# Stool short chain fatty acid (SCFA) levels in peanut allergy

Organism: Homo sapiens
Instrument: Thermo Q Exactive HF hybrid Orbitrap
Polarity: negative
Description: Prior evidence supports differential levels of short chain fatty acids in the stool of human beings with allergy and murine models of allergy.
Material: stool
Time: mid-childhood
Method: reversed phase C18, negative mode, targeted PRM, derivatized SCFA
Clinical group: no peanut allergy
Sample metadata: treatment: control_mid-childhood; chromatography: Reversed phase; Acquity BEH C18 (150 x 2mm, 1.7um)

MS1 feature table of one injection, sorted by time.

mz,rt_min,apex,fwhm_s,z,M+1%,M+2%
194.0929,5.61,1.2e4,3,-,-,-
260.0444,5.61,4.0e4,5,-,-,-
187.0733,5.61,1.5e4,3,-,-,-
262.0413,5.62,1.6e4,3,-,-,-
202.9284,5.62,1.5e4,6,-,-,-
163.9404,5.62,1.2e4,3,-,-,-
309.8702,5.62,1.2e4,3,-,-,-
368.9901,5.62,1.6e4,4,-,-,-
209.9349,5.62,1.5e4,4,-,-,-
322.0352,5.62,1.2e4,3,-,-,-
195.9683,5.62,1.2e4,3,-,-,-
326.1009,5.63,1.4e4,2,-,-,-
226.9945,5.63,1.4e4,10,-,-,-
225.0547,5.63,1.3e4,2,-,-,-
294.8702,5.63,1.3e4,3,-,-,-
174.9144,5.63,1.1e4,2,-,-,-
227.9664,5.63,1.5e4,16,-,-,-
189.9232,5.63,1.4e4,5,-,-,-
349.9375,5.64,1.7e4,17,-,-,-
188.0659,5.64,1.6e4,10,-,-,-
160.0701,5.64,1.5e4,8,-,-,-
189.0889,5.64,1.2e4,4,-,-,-
265.0844,5.64,1.1e4,2,-,-,-
266.8826,5.65,1.6e4,6,-,-,-
151.0139,5.65,1.4e4,7,-,-,-
342.1321,5.65,1.4e4,4,-,-,-
196.0358,5.65,1.3e4,2,-,-,-
156.9149,5.65,1.2e4,5,-,-,-
291.8838,5.65,1.2e4,3,-,-,-
174.9963,5.65,1.1e4,2,-,-,-
182.9209,5.65,2.4e4,13,-,-,-
172.0719,5.65,1.5e4,7,-,-,-
313.1057,5.65,1.4e4,5,-,-,-
183.0403,5.65,1.3e4,2,-,-,-
288.1215,5.65,1.1e4,2,-,-,-
215.0337,5.66,1.3e4,4,-,-,-
164.8352,5.66,1.3e4,8,-,-,-
159.8930,5.66,1.3e4,5,-,-,-
167.8358,5.67,2.2e4,26,-,-,-
199.9208,5.67,1.2e4,3,-,-,-
